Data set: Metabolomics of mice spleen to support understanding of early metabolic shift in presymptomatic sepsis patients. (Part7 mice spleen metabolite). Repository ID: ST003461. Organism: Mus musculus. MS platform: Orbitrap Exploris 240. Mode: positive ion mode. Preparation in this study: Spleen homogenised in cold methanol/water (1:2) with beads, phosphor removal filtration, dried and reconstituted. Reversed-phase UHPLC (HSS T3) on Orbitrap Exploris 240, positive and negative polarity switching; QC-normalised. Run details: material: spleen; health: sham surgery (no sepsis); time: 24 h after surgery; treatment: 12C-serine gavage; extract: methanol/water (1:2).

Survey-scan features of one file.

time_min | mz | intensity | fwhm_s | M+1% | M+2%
4.46 | 430.241 | 3.9e5 | 3 | - | -
4.48 | 290.182 | 2.9e6 | 3 | 14 | -
4.48 | 331.209 | 8.0e5 | 3 | - | -
4.48 | 614.252 | 5.1e5 | 3 | - | -
4.48 | 614.109 | 3.8e5 | 3 | - | -
4.48 | 614.538 | 3.4e5 | 3 | - | -
4.49 | 204.087 | 9.9e5 | 3 | - | -
4.49 | 236.113 | 6.8e5 | 3 | - | -
4.49 | 675.424 | 4.5e5 | 3 | - | -
4.49 | 186.076 | 3.8e5 | 3 | - | -
4.49 | 637.164 | 3.0e5 | 3 | - | -
4.49 | 637.039 | 3.0e5 | 3 | - | -
4.50 | 404.250 | 1.6e6 | 3 | - | -
4.50 | 260.197 | 8.3e5 | 3 | - | -
4.50 | 337.713 | 5.7e5 | 3 | - | -
4.50 | 629.851 | 3.3e5 | 3 | - | -
4.51 | 279.101 | 3.0e6 | 3 | - | -
4.51 | 613.160 | 2.0e6 | 3 | - | -
4.51 | 356.193 | 8.1e5 | 3 | - | -
4.51 | 331.234 | 7.4e5 | 2 | - | -
4.52 | 249.108 | 2.0e6 | 3 | - | -
4.52 | 213.123 | 1.5e6 | 19 | 11 | -
4.52 | 274.187 | 1.2e6 | 3 | - | -
4.52 | 478.604 | 1.1e6 | 3 | 84 | -
4.52 | 355.544 | 1.0e6 | 2 | 48 | -
4.52 | 289.151 | 5.4e5 | 3 | - | -
4.52 | 645.526 | 4.3e5 | 3 | - | -
4.53 | 282.120 | 2.1e6 | 3 | - | -
4.53 | 649.001 | 9.1e5 | 4 | - | -
4.53 | 649.168 | 8.1e5 | 3 | - | -
4.53 | 649.084 | 7.9e5 | 4 | - | -
4.53 | 213.134 | 5.6e5 | 4 | - | -
4.53 | 708.000 | 5.1e5 | 4 | - | -
4.53 | 708.182 | 4.8e5 | 3 | - | -
4.53 | 707.909 | 4.5e5 | 5 | - | -
4.53 | 708.091 | 4.4e5 | 4 | - | -
4.53 | 599.309 | 4.2e5 | 4 | - | -
4.54 | 458.236 | 1.8e6 | 4 | 20 | -
4.54 | 375.224 | 6.2e5 | 3 | - | -
4.54 | 659.757 | 5.3e5 | 3 | - | -
4.54 | 389.240 | 5.1e5 | 3 | - | -
4.54 | 599.232 | 4.6e5 | 3 | - | -
4.54 | 649.334 | 4.6e5 | 4 | - | -
4.54 | 599.155 | 4.5e5 | 3 | - | -
4.54 | 609.006 | 4.2e5 | 3 | - | -
4.54 | 648.917 | 4.0e5 | 3 | 142 | -
4.54 | 599.463 | 4.0e5 | 3 | - | -
4.54 | 707.819 | 3.9e5 | 3 | - | -
4.54 | 609.161 | 3.8e5 | 3 | - | -
4.54 | 609.237 | 3.7e5 | 4 | - | -
4.54 | 599.387 | 3.0e5 | 3 | - | -
4.55 | 247.129 | 2.4e6 | 4 | 11 | -
4.55 | 659.673 | 6.1e5 | 3 | 62 | -
4.55 | 659.840 | 5.2e5 | 3 | - | -
4.55 | 609.083 | 4.3e5 | 4 | - | -
4.55 | 265.687 | 3.8e5 | 2 | - | -
4.55 | 719.642 | 3.4e5 | 4 | - | -
4.55 | 708.274 | 3.0e5 | 5 | - | -
4.57 | 468.601 | 1.7e6 | 3 | 72 | -
4.57 | 288.156 | 1.4e6 | 7 | 13 | -
4.57 | 208.653 | 8.1e5 | 3 | - | -
4.57 | 290.171 | 7.6e5 | 3 | - | -
4.57 | 244.129 | 6.5e5 | 2 | - | -
4.57 | 245.113 | 6.0e5 | 4 | - | -
4.57 | 563.183 | 3.4e5 | 4 | - | -
4.57 | 674.097 | 3.1e5 | 5 | - | -
4.57 | 684.711 | 3.0e5 | 3 | - | -
4.58 | 675.217 | 4.7e5 | 5 | - | -
4.58 | 675.417 | 4.3e5 | 3 | - | -
4.58 | 416.298 | 4.3e5 | 3 | - | -
4.58 | 627.736 | 4.1e5 | 6 | - | -
4.58 | 684.801 | 3.7e5 | 3 | - | -
4.58 | 627.652 | 3.7e5 | 4 | - | -
4.59 | 408.190 | 3.1e6 | 3 | 39 | -
4.59 | 290.135 | 1.2e6 | 3 | - | -
4.59 | 761.453 | 1.2e6 | 2 | - | -
4.59 | 407.686 | 8.8e5 | 3 | - | -
4.59 | 143.082 | 8.6e5 | 3 | - | -
4.59 | 272.124 | 7.1e5 | 3 | - | -
4.59 | 619.876 | 5.4e5 | 3 | - | -
4.59 | 619.625 | 5.0e5 | 3 | 81 | -
4.59 | 589.377 | 4.2e5 | 4 | - | -
4.59 | 638.408 | 3.1e5 | 7 | - | -
4.59 | 684.892 | 3.1e5 | 3 | - | -
4.60 | 310.140 | 2.1e6 | 3 | - | -
4.60 | 283.129 | 2.0e6 | 3 | - | -
4.60 | 229.118 | 1.6e6 | 3 | - | -
4.60 | 297.108 | 1.5e6 | 3 | - | -
4.60 | 197.090 | 1.1e6 | 3 | - | -
4.60 | 346.172 | 1.0e6 | 2 | - | -
4.60 | 249.108 | 8.2e5 | 3 | - | -
4.60 | 347.229 | 6.2e5 | 3 | - | -
4.60 | 392.221 | 5.4e5 | 3 | - | -
4.60 | 284.122 | 5.0e5 | 3 | - | -
4.60 | 648.633 | 4.8e5 | 3 | - | -
4.60 | 115.087 | 3.9e5 | 3 | - | -
4.60 | 282.143 | 3.8e5 | 3 | - | -
4.60 | 277.182 | 3.7e5 | 3 | - | -
4.60 | 657.899 | 3.5e5 | 3 | - | -
4.60 | 648.382 | 3.2e5 | 3 | 101 | -
4.61 | 86.096 | 1.3e6 | 6 | - | -
4.61 | 388.255 | 8.8e5 | 3 | - | -
4.61 | 533.353 | 4.9e5 | 3 | - | -
4.61 | 345.002 | 4.4e5 | 2 | - | -
4.61 | 215.139 | 4.3e5 | 3 | - | -
4.62 | 112.051 | 1.1e6 | 3 | - | -
4.62 | 150.058 | 1.0e6 | 3 | - | -
4.62 | 338.075 | 8.6e5 | 3 | - | -
4.62 | 540.986 | 6.9e5 | 3 | 76 | -
4.62 | 340.198 | 6.1e5 | 3 | - | -
4.63 | 277.103 | 2.0e6 | 3 | - | -
4.63 | 90.055 | 9.9e5 | 3 | - | -
4.63 | 219.098 | 5.5e5 | 3 | - | -
4.63 | 379.711 | 4.7e5 | 3 | - | -
4.63 | 258.174 | 3.3e5 | 5 | - | -
4.63 | 546.325 | 3.2e5 | 3 | - | -
4.63 | 130.050 | 3.1e5 | 3 | - | -
4.64 | 332.076 | 9.5e5 | 3 | - | -
4.64 | 331.234 | 7.9e5 | 3 | - | -
4.64 | 222.656 | 6.8e5 | 3 | - | -
4.64 | 292.151 | 5.7e5 | 3 | - | -
4.65 | 214.119 | 2.7e6 | 3 | - | -
4.65 | 278.117 | 2.6e6 | 3 | - | -
4.65 | 215.103 | 2.4e6 | 3 | - | -
4.65 | 296.172 | 9.3e5 | 3 | - | -
4.65 | 629.996 | 7.6e5 | 3 | - | -
4.65 | 286.187 | 5.9e5 | 3 | - | -
4.65 | 630.196 | 5.8e5 | 3 | - | -
4.65 | 261.090 | 4.7e5 | 3 | - | -
4.65 | 787.243 | 4.7e5 | 3 | - | -
4.65 | 629.795 | 4.7e5 | 3 | - | -
4.65 | 630.397 | 4.2e5 | 5 | - | -
4.65 | 787.493 | 4.1e5 | 3 | - | -
4.65 | 564.665 | 3.5e5 | 3 | 90 | -
4.66 | 759.929 | 5.2e5 | 3 | - | -
4.66 | 644.405 | 3.1e5 | 3 | - | -
4.66 | 644.203 | 2.9e5 | 3 | - | -
4.67 | 624.394 | 1.4e6 | 3 | 31 | -
4.67 | 506.955 | 1.3e6 | 3 | 75 | -
4.67 | 373.256 | 7.7e5 | 3 | - | -
4.67 | 697.956 | 6.2e5 | 4 | 67 | -
4.67 | 598.248 | 5.0e5 | 4 | - | -
4.67 | 375.235 | 4.9e5 | 3 | - | -
4.67 | 837.346 | 4.5e5 | 2 | - | -
4.67 | 667.408 | 3.6e5 | 3 | - | -
4.67 | 837.146 | 3.2e5 | 3 | - | -
4.67 | 667.209 | 3.0e5 | 3 | - | -
4.69 | 235.129 | 1.7e6 | 3 | - | -
4.69 | 697.790 | 5.2e5 | 3 | 90 | -
4.69 | 598.535 | 4.1e5 | 3 | - | -
4.69 | 282.142 | 3.9e5 | 3 | - | -
4.69 | 598.392 | 3.0e5 | 4 | - | -
4.70 | 299.658 | 2.7e6 | 3 | 31 | -
4.70 | 335.177 | 1.3e6 | 2 | - | -
4.70 | 767.908 | 1.1e6 | 3 | 77 | -
4.70 | 204.087 | 5.9e5 | 3 | - | -
4.70 | 592.972 | 4.2e5 | 3 | - | -
4.70 | 593.173 | 4.2e5 | 2 | - | -
4.70 | 740.964 | 4.2e5 | 3 | 62 | -
4.70 | 741.213 | 3.8e5 | 3 | - | -
4.70 | 236.113 | 3.6e5 | 3 | - | -
4.70 | 317.182 | 3.4e5 | 3 | - | -
4.70 | 604.377 | 3.3e5 | 3 | - | -
4.70 | 186.076 | 3.2e5 | 3 | - | -
4.71 | 265.085 | 1.1e6 | 3 | - | -
4.71 | 265.687 | 9.0e5 | 3 | - | -
4.71 | 344.062 | 8.7e5 | 3 | - | -
4.71 | 406.220 | 7.1e5 | 3 | - | -
4.71 | 222.656 | 6.3e5 | 3 | - | -
4.71 | 303.166 | 5.9e5 | 3 | - | -
4.72 | 795.447 | 2.3e6 | 3 | 82 | -
4.72 | 706.265 | 1.5e6 | 4 | - | -
4.72 | 568.976 | 9.5e5 | 3 | - | -
4.72 | 706.165 | 8.8e5 | 5 | 53 | -
4.72 | 642.151 | 8.1e5 | 5 | - | -
4.72 | 124.052 | 4.9e5 | 3 | - | -
4.72 | 569.644 | 4.6e5 | 2 | - | -
4.72 | 642.516 | 4.4e5 | 3 | - | -
4.72 | 706.767 | 3.3e5 | 5 | - | -
4.72 | 200.074 | 3.2e5 | 3 | - | -
4.73 | 695.824 | 1.2e6 | 3 | - | -
4.73 | 695.623 | 1.2e6 | 3 | - | -
4.73 | 642.333 | 1.1e6 | 3 | - | -
4.73 | 580.021 | 1.1e6 | 3 | - | -
4.73 | 706.466 | 1.0e6 | 4 | - | -
4.73 | 642.242 | 1.0e6 | 3 | - | -
4.73 | 695.422 | 8.3e5 | 3 | - | -
4.73 | 579.854 | 8.0e5 | 3 | 61 | -
4.73 | 696.025 | 7.7e5 | 3 | - | -
4.73 | 869.528 | 7.5e5 | 3 | - | -
4.73 | 784.627 | 5.8e5 | 5 | - | -
4.73 | 642.059 | 5.5e5 | 5 | - | -
4.73 | 869.278 | 4.6e5 | 3 | 113 | -
4.73 | 696.225 | 3.6e5 | 3 | - | -
4.73 | 726.723 | 3.5e5 | 3 | - | -
4.73 | 785.072 | 3.5e5 | 4 | - | -
4.73 | 579.686 | 3.4e5 | 3 | - | -
4.73 | 830.254 | 3.0e5 | 3 | - | -
4.74 | 726.348 | 1.4e6 | 3 | - | -
4.74 | 726.222 | 1.3e6 | 3 | - | -
4.74 | 726.097 | 1.3e6 | 3 | - | -
4.74 | 645.644 | 1.2e6 | 3 | - | -
4.74 | 645.532 | 1.2e6 | 3 | 67 | -
4.74 | 829.681 | 1.1e6 | 3 | - | -
4.74 | 726.473 | 1.0e6 | 3 | - | -
4.74 | 245.113 | 8.9e5 | 3 | - | -
4.74 | 815.477 | 8.1e5 | 3 | - | -
4.74 | 643.722 | 8.0e5 | 3 | - | -
4.74 | 652.583 | 7.9e5 | 3 | - | -
4.74 | 829.968 | 7.8e5 | 3 | - | -
4.74 | 719.071 | 7.5e5 | 3 | - | -
4.74 | 784.738 | 7.5e5 | 3 | - | -
4.74 | 815.726 | 7.3e5 | 3 | - | -
4.74 | 715.024 | 7.2e5 | 3 | - | -
4.74 | 829.825 | 7.1e5 | 3 | - | -
4.74 | 725.972 | 6.5e5 | 3 | - | -
4.74 | 706.065 | 6.4e5 | 3 | 132 | -
4.74 | 718.971 | 6.3e5 | 3 | - | -
4.74 | 645.421 | 6.0e5 | 4 | 32 | 28
4.74 | 185.165 | 5.9e5 | 3 | - | -
4.74 | 642.424 | 5.7e5 | 5 | - | -
4.74 | 416.262 | 5.7e5 | 3 | - | -
4.74 | 396.222 | 5.5e5 | 3 | - | -
4.74 | 719.373 | 5.5e5 | 3 | - | -
4.74 | 263.124 | 5.3e5 | 3 | - | -
4.74 | 311.623 | 5.3e5 | 2 | - | -
4.74 | 676.607 | 5.2e5 | 3 | - | -
4.74 | 659.761 | 5.1e5 | 3 | - | -
4.74 | 652.783 | 5.0e5 | 3 | - | -
4.74 | 581.079 | 4.6e5 | 3 | - | -
4.74 | 643.924 | 4.5e5 | 3 | - | -
4.74 | 90.055 | 4.5e5 | 3 | - | -
4.74 | 715.135 | 4.5e5 | 4 | - | -
4.74 | 645.979 | 4.4e5 | 3 | - | -
4.74 | 643.824 | 4.3e5 | 4 | - | -
4.74 | 784.513 | 4.3e5 | 3 | 116 | -
4.74 | 829.539 | 4.2e5 | 4 | - | -
4.74 | 581.179 | 4.1e5 | 3 | - | -
4.74 | 669.528 | 4.1e5 | 3 | - | -
4.74 | 622.239 | 4.1e5 | 3 | - | -
4.74 | 719.173 | 4.0e5 | 4 | - | -
4.74 | 815.978 | 3.9e5 | 3 | - | -
4.74 | 659.873 | 3.9e5 | 3 | - | -
4.74 | 719.270 | 3.8e5 | 3 | - | -
4.74 | 652.383 | 3.8e5 | 3 | - | -
4.74 | 656.529 | 3.7e5 | 3 | - | -
4.74 | 646.088 | 3.7e5 | 2 | - | -
4.74 | 656.628 | 3.6e5 | 3 | - | -
4.74 | 653.701 | 3.6e5 | 3 | - | -
4.74 | 715.358 | 3.6e5 | 3 | - | -
4.74 | 599.477 | 3.4e5 | 4 | - | -
4.74 | 714.915 | 3.2e5 | 4 | 208 | -
4.74 | 653.974 | 3.2e5 | 5 | - | -
4.74 | 580.979 | 3.2e5 | 4 | - | -
4.74 | 811.927 | 3.1e5 | 4 | - | -
4.74 | 654.065 | 3.0e5 | 5 | - | -
4.74 | 599.393 | 3.0e5 | 3 | - | -
4.74 | 641.968 | 2.9e5 | 5 | - | -
4.74 | 676.942 | 2.9e5 | 3 | - | -
4.75 | 251.106 | 2.0e6 | 3 | - | -
4.75 | 86.096 | 1.7e6 | 3 | - | -
4.75 | 645.755 | 1.3e6 | 3 | - | -
4.75 | 706.365 | 1.1e6 | 5 | - | -
4.75 | 343.209 | 6.1e5 | 3 | - | -
4.75 | 653.884 | 6.1e5 | 4 | - | -
4.75 | 653.792 | 6.0e5 | 5 | - | -
4.75 | 736.379 | 5.6e5 | 3 | - | -
4.75 | 676.441 | 5.1e5 | 3 | 77 | -
4.75 | 643.622 | 4.9e5 | 4 | - | -
4.75 | 726.598 | 4.4e5 | 4 | - | -
4.75 | 830.111 | 4.2e5 | 3 | - | -
4.75 | 255.132 | 3.9e5 | 3 | - | -
4.75 | 656.427 | 3.6e5 | 3 | 48 | -
4.75 | 693.456 | 3.6e5 | 3 | - | -
4.75 | 659.983 | 3.4e5 | 3 | - | -
4.75 | 669.619 | 3.2e5 | 3 | - | -
4.75 | 693.556 | 3.2e5 | 3 | - | -
4.75 | 394.106 | 3.1e5 | 3 | - | -
4.76 | 605.352 | 6.0e5 | 2 | - | -
4.78 | 219.712 | 7.5e5 | 2 | - | -
4.79 | 286.187 | 8.7e5 | 3 | - | -
4.79 | 487.251 | 7.3e5 | 3 | - | -
4.79 | 166.072 | 2.9e5 | 3 | - | -
4.80 | 303.145 | 2.2e6 | 3 | 17 | -
4.80 | 253.067 | 9.2e5 | 3 | - | -
4.80 | 238.124 | 7.4e5 | 3 | - | -
4.80 | 473.272 | 5.6e5 | 2 | - | -
4.80 | 475.241 | 4.1e5 | 3 | - | -
4.80 | 162.076 | 3.4e5 | 3 | - | -
4.81 | 488.265 | 2.7e6 | 3 | 54 | -
4.81 | 544.315 | 2.6e6 | 3 | 54 | -
4.81 | 363.212 | 6.2e5 | 3 | 70 | -
4.81 | 339.059 | 5.0e5 | 3 | - | -
4.81 | 319.866 | 4.6e5 | 3 | 42 | -
4.82 | 242.114 | 2.7e6 | 3 | 12 | -
4.82 | 398.204 | 2.4e6 | 3 | 17 | -
4.82 | 483.220 | 2.1e6 | 2 | - | -
4.82 | 290.135 | 1.5e6 | 3 | - | -
4.82 | 264.095 | 5.5e5 | 3 | - | -
4.82 | 485.326 | 5.3e5 | 3 | 57 | -
4.82 | 407.207 | 4.6e5 | 3 | - | -
4.82 | 359.723 | 4.5e5 | 3 | - | -
4.82 | 229.155 | 4.4e5 | 3 | - | -
4.82 | 363.698 | 3.7e5 | 2 | - | -
4.83 | 592.655 | 2.8e6 | 3 | 98 | -
4.83 | 417.222 | 1.9e6 | 3 | 38 | -
4.83 | 288.203 | 1.5e6 | 3 | 11 | -
4.83 | 315.194 | 4.1e5 | 3 | - | -
4.83 | 662.661 | 3.7e5 | 3 | - | -
4.83 | 662.912 | 3.4e5 | 3 | - | -
4.83 | 444.743 | 3.4e5 | 2 | - | -
4.84 | 384.188 | 1.4e6 | 3 | 17 | -
4.84 | 258.145 | 4.7e5 | 3 | - | -
4.84 | 404.251 | 3.3e5 | 3 | - | -
4.85 | 301.205 | 1.3e6 | 3 | 27 | -
4.85 | 416.262 | 8.4e5 | 3 | - | -
4.85 | 315.646 | 5.2e5 | 3 | 27 | -
4.85 | 183.076 | 3.2e5 | 3 | - | -
4.85 | 255.095 | 3.1e5 | 3 | - | -
4.85 | 656.652 | 3.0e5 | 5 | - | -
4.85 | 400.231 | 2.9e5 | 3 | - | -
4.87 | 222.656 | 1.2e6 | 3 | 16 | -
4.87 | 311.124 | 1.0e6 | 3 | - | -
4.87 | 318.177 | 8.0e5 | 3 | - | -
4.87 | 279.101 | 5.6e5 | 4 | - | -
4.87 | 359.265 | 5.4e5 | 3 | - | -
4.87 | 261.090 | 5.3e5 | 4 | - | -
4.87 | 104.071 | 4.9e5 | 4 | - | -
4.87 | 630.285 | 3.6e5 | 3 | - | -
4.87 | 738.606 | 3.2e5 | 3 | - | -
4.87 | 237.163 | 3.2e5 | 3 | - | -
4.87 | 409.245 | 2.9e5 | 3 | - | -
4.88 | 306.166 | 2.4e6 | 3 | - | -
4.88 | 445.733 | 1.8e6 | 3 | 46 | -
4.88 | 477.249 | 1.3e6 | 3 | - | -
4.88 | 517.160 | 8.6e5 | 3 | - | -
4.88 | 345.213 | 8.2e5 | 3 | - | -
4.88 | 732.379 | 7.8e5 | 3 | 40 | 11
4.88 | 252.159 | 7.3e5 | 9 | 19 | -
4.88 | 187.108 | 4.7e5 | 3 | - | -
4.88 | 317.159 | 4.5e5 | 3 | - | -
4.88 | 74.060 | 3.5e5 | 23 | - | -
4.88 | 288.155 | 3.5e5 | 3 | - | -
4.88 | 260.160 | 3.4e5 | 3 | - | -
4.88 | 275.125 | 3.3e5 | 3 | - | -
4.89 | 424.207 | 1.0e6 | 3 | 39 | -
4.89 | 335.188 | 6.5e5 | 3 | - | -
4.89 | 604.896 | 5.4e5 | 3 | 70 | -
4.89 | 375.235 | 5.1e5 | 3 | - | -
4.89 | 403.599 | 3.5e5 | 3 | - | -
4.89 | 440.225 | 3.4e5 | 3 | - | -
4.89 | 400.256 | 3.2e5 | 3 | - | -
4.90 | 431.261 | 9.2e5 | 3 | - | -
4.90 | 603.262 | 8.5e5 | 3 | 27 | -
4.91 | 349.185 | 1.3e6 | 3 | - | -
4.91 | 384.711 | 1.2e6 | 3 | 13 | -
4.91 | 495.273 | 7.9e5 | 3 | - | -
4.91 | 336.730 | 6.4e5 | 3 | - | -
4.92 | 359.240 | 1.9e6 | 3 | - | -
4.92 | 415.197 | 1.3e6 | 3 | - | -
4.92 | 639.357 | 1.0e6 | 3 | - | -
4.92 | 244.129 | 1.0e6 | 5 | 11 | -
4.92 | 404.175 | 9.5e5 | 3 | - | -
4.92 | 401.731 | 9.0e5 | 3 | 30 | -
4.92 | 401.982 | 8.4e5 | 3 | - | -
4.92 | 507.286 | 4.3e5 | 3 | - | -
4.92 | 237.090 | 3.9e5 | 3 | - | -
4.92 | 426.246 | 3.3e5 | 3 | - | -
4.93 | 317.218 | 2.2e6 | 3 | - | -
4.93 | 802.455 | 8.5e5 | 3 | 82 | -
4.93 | 476.278 | 7.0e5 | 6 | 61 | -
4.93 | 733.274 | 5.3e5 | 3 | - | -
4.93 | 113.035 | 5.2e5 | 3 | - | -
4.93 | 614.172 | 4.9e5 | 3 | - | -
4.93 | 628.521 | 4.4e5 | 3 | - | -
4.93 | 272.682 | 3.4e5 | 3 | - | -
4.93 | 285.580 | 3.3e5 | 3 | - | -
4.94 | 206.139 | 2.6e6 | 3 | - | -
4.94 | 359.265 | 1.9e6 | 3 | - | -
4.94 | 197.626 | 1.8e6 | 3 | - | -
4.94 | 604.318 | 1.5e6 | 3 | 22 | -
4.94 | 318.631 | 1.1e6 | 3 | 33 | -
4.94 | 283.158 | 1.0e6 | 3 | 18 | -
4.94 | 356.745 | 1.0e6 | 3 | 37 | -
4.94 | 545.297 | 7.8e5 | 3 | 77 | -
4.94 | 234.650 | 6.4e5 | 3 | - | -
4.94 | 406.698 | 5.7e5 | 3 | 39 | -
4.94 | 468.293 | 5.0e5 | 3 | - | -
4.94 | 318.127 | 4.7e5 | 3 | - | -
4.94 | 303.166 | 4.6e5 | 3 | - | -
4.94 | 316.234 | 4.4e5 | 3 | - | -
4.94 | 302.662 | 4.4e5 | 3 | - | -
4.94 | 153.066 | 4.4e5 | 3 | - | -
4.94 | 454.241 | 4.1e5 | 3 | - | -
4.94 | 129.102 | 3.9e5 | 3 | - | -
4.94 | 238.144 | 3.1e5 | 9 | 24 | -
4.95 | 253.118 | 2.8e6 | 3 | 15 | -
4.95 | 260.635 | 2.1e6 | 3 | - | -
4.95 | 520.263 | 1.1e6 | 3 | - | -
4.95 | 432.221 | 7.0e5 | 3 | - | -
